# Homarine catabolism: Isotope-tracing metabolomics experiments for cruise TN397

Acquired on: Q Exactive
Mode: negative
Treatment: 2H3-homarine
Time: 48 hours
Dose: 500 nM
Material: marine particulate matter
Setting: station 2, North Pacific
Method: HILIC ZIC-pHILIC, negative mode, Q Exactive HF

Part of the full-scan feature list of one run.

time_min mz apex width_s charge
5.66 205.0729 2.0e5 6 -
5.66 180.0772 2.0e5 5 -
5.66 188.0573 2.0e5 4 -
5.66 192.0886 2.0e5 5 -
5.66 174.0668 1.9e5 5 -
5.66 143.0355 1.9e5 6 -
5.66 183.0672 1.9e5 4 -
5.66 214.1098 1.9e5 6 -
5.66 100.0393 1.9e5 5 -
5.66 152.0822 1.9e5 5 -
5.66 176.0825 1.8e5 5 -
5.66 152.0458 1.8e5 5 -
5.66 158.0717 1.8e5 5 -
5.66 119.0353 1.8e5 6 -
5.66 151.0506 1.8e5 7 -
5.66 108.0323 1.8e5 4 -
5.66 101.0345 1.7e5 5 -
5.66 179.0934 1.7e5 5 -
5.66 115.0503 1.7e5 5 -
5.66 125.0711 1.6e5 6 -
5.66 135.0303 1.6e5 5 -
5.66 150.0301 1.6e5 5 -
5.66 126.0300 1.6e5 5 -
5.66 96.0080 1.6e5 5 -
5.66 99.0553 1.6e5 5 -
5.66 138.0300 1.6e5 5 -
5.66 146.0463 1.6e5 5 -
5.66 139.0616 1.6e5 5 -
5.66 115.0292 1.6e5 5 -
5.66 142.0402 1.5e5 5 -
5.66 219.0886 1.5e5 5 -
5.66 93.0196 1.5e5 5 -
5.66 210.0785 1.4e5 4 -
5.66 242.1048 1.4e5 5 -
5.66 189.0890 1.3e5 6 -
5.66 110.0237 1.3e5 6 -
5.66 187.0733 1.3e5 5 -
5.66 85.0396 1.3e5 5 -
5.66 93.0447 1.3e5 21 -
5.66 176.0937 1.3e5 6 -
5.66 207.0884 1.3e5 4 -
5.66 72.0080 1.3e5 16 -
5.66 164.0572 1.3e5 5 -
5.66 79.0290 1.3e5 21 -
5.66 227.1048 1.3e5 6 -
5.66 200.0574 1.2e5 4 -
5.66 176.0574 1.2e5 6 -
5.66 114.0551 1.1e5 7 -
5.66 137.0712 1.1e5 6 -
5.66 182.0468 1.1e5 4 -
5.66 196.0625 1.1e5 5 -
5.66 203.0573 1.1e5 7 -
5.66 149.0348 1.1e5 5 -
5.66 155.0355 1.0e5 7 -
5.66 87.0189 9.0e4 21 -
5.66 116.0343 6.8e4 6 -
5.67 98.9657 3.1e5 3 -
5.67 188.0936 1.8e5 5 -
5.67 199.0734 1.4e5 5 -
5.67 229.0844 1.3e5 5 -
5.67 169.0513 1.0e5 17 -
5.67 158.0352 9.8e4 6 -
5.67 234.0997 9.7e4 5 -
5.67 62.9842 6.8e4 5 -
5.70 116.9275 1.8e5 15 -
5.70 61.0267 8.1e4 18 -
5.70 78.9657 5.3e4 10 -
5.75 207.0661 7.7e4 15 -
5.75 100.0030 6.9e4 13 -
5.75 118.9410 4.8e4 6 -
5.78 98.9657 3.3e5 18 -
5.78 114.9353 9.2e4 75 -
5.78 117.0196 7.0e4 5 -
5.78 74.9927 5.1e4 21 -
5.80 284.2680 1.1e5 65 -
5.80 143.0354 8.8e4 7 -
5.80 63.9914 5.7e4 11 -
5.80 117.0911 5.5e4 10 -
5.81 211.0736 7.9e4 16 -
5.83 61.0358 1.3e5 33 -
5.83 117.0197 9.9e4 10 -
5.83 170.0466 5.1e4 13 -
5.84 235.1214 1.0e5 48 -
5.84 93.0196 9.5e4 13 -
5.84 214.0792 8.4e4 17 -
5.84 166.0617 7.4e4 8 -
5.84 200.0574 7.0e4 7 -
5.84 116.9334 6.0e4 27 -
5.84 147.0556 5.9e4 5 -
5.84 97.0033 5.7e4 5 -
5.84 122.0543 4.7e4 7 -
5.86 137.9397 3.3e5 230 -
5.86 61.0038 1.3e5 19 -
5.86 101.0234 1.0e5 35 -
5.86 115.0292 9.6e4 7 -
5.86 82.9598 8.4e4 14 -
5.86 176.0935 5.2e4 5 -
5.87 210.0593 1.2e5 22 -
5.87 122.0239 4.8e4 5 -
5.89 248.7665 6.2e4 10 -
5.89 105.9829 5.2e4 5 -
5.89 141.0297 5.0e4 6 -
5.89 164.0652 4.6e4 12 -
5.89 199.0621 4.5e4 11 -
5.90 237.0894 5.7e4 12 -
5.90 229.0845 5.0e4 7 -
5.90 63.9914 4.9e4 8 -
5.92 61.0269 1.1e5 14 -
5.92 139.9372 5.0e4 22 -
5.93 214.0806 9.1e4 23 -
5.93 61.0366 8.8e4 12 -
5.93 171.1384 7.1e4 27 -
5.93 80.0107 6.3e4 26 -
5.93 74.9927 5.1e4 10 -
5.95 115.0754 3.3e5 104 -
5.95 85.0284 2.9e5 113 -
5.95 154.9467 6.4e4 24 -
5.95 128.0092 4.4e4 8 -
5.96 76.9869 3.7e5 5 -
5.96 152.0015 2.5e5 47 -
5.96 76.0028 1.3e5 5 -
5.98 66.0166 5.2e4 6 -
6.01 138.0188 1.2e5 22 -
6.01 152.0379 1.1e5 15 -
6.02 140.9855 1.1e5 24 -
6.04 134.0463 1.5e5 16 -
6.04 93.9719 6.1e4 15 -
6.04 63.9914 4.4e4 25 -
6.05 164.0572 6.0e4 22 -
6.05 123.0302 5.6e4 23 -
6.07 98.9657 3.1e5 18 -
6.07 154.0866 9.9e4 120 -
6.07 178.0616 7.3e4 16 -
6.07 143.0355 7.1e4 15 -
6.07 151.0392 5.0e4 8 -
6.08 221.1546 4.4e4 19 -
6.10 78.9178 6.5e4 90 -
6.10 176.0460 6.1e4 7 -
6.10 229.0844 5.9e4 6 -
6.10 159.0305 5.5e4 6 -
6.10 132.0387 4.7e4 11 -
6.10 129.0296 4.6e4 13 -
6.10 149.0542 4.5e4 8 -
6.11 213.0893 1.0e5 14 -
6.11 61.0039 8.2e4 16 -
6.11 134.0544 5.3e4 24 -
6.11 152.0821 4.8e4 7 -
6.13 93.0447 9.3e4 15 -
6.13 117.0195 9.3e4 11 -
6.13 134.0589 8.9e4 34 -
6.13 176.0824 7.0e4 8 -
6.13 122.0238 6.7e4 53 -
6.13 151.0505 6.6e4 17 -
6.13 96.0192 5.8e4 5 -
6.13 170.0466 5.4e4 11 -
6.13 239.1129 5.0e4 99 -
6.17 91.0389 3.9e5 15 -
6.17 119.0479 5.1e4 15 -
6.17 131.0434 4.6e4 23 -
6.20 61.0271 7.9e4 23 -
6.23 92.0495 1.0e5 63 -
6.23 227.1050 6.6e4 32 -
6.23 199.1700 5.2e4 20 -
6.26 77.9685 6.7e4 35 -
6.26 61.0088 5.9e4 14 -
6.28 136.0395 2.9e5 21 -
6.28 172.0068 2.2e5 17 -
6.28 95.0683 9.9e4 22 -
6.29 96.9764 3.4e5 140 -
6.29 85.0032 6.1e4 31 -
6.31 103.0292 5.5e4 7 -
6.31 248.7663 4.9e4 19 -
6.31 164.0651 4.6e4 17 -
6.32 117.0195 1.1e5 7 -
6.32 193.0727 6.7e4 7 -
6.32 126.0664 5.2e4 22 -
6.34 178.0728 4.4e4 6 -
6.36 98.9657 3.1e5 5 -
6.36 215.0096 5.3e4 23 -
6.37 61.0270 9.2e4 5 -
6.38 237.1245 3.7e5 138 -
6.38 293.1765 7.3e4 44 -
6.38 117.0197 7.0e4 7 -
6.38 336.3278 6.3e4 18 -
6.40 171.1384 6.1e4 11 -
6.43 115.0139 5.9e4 22 -
6.46 98.9657 2.9e5 10 -
6.49 61.0363 1.0e5 28 -
6.49 117.0910 4.5e4 16 -
6.52 96.0193 7.5e4 18 -
6.52 100.0030 7.5e4 7 -
6.52 85.0032 6.9e4 14 -
6.54 108.0557 5.8e5 5 -
6.54 138.0664 5.7e5 5 -
6.54 177.0777 5.4e5 5 -
6.54 162.0666 5.2e5 4 -
6.54 108.0193 5.1e5 6 -
6.54 186.0781 5.0e5 5 -
6.54 172.0623 4.8e5 4 -
6.54 134.0715 4.8e5 4 -
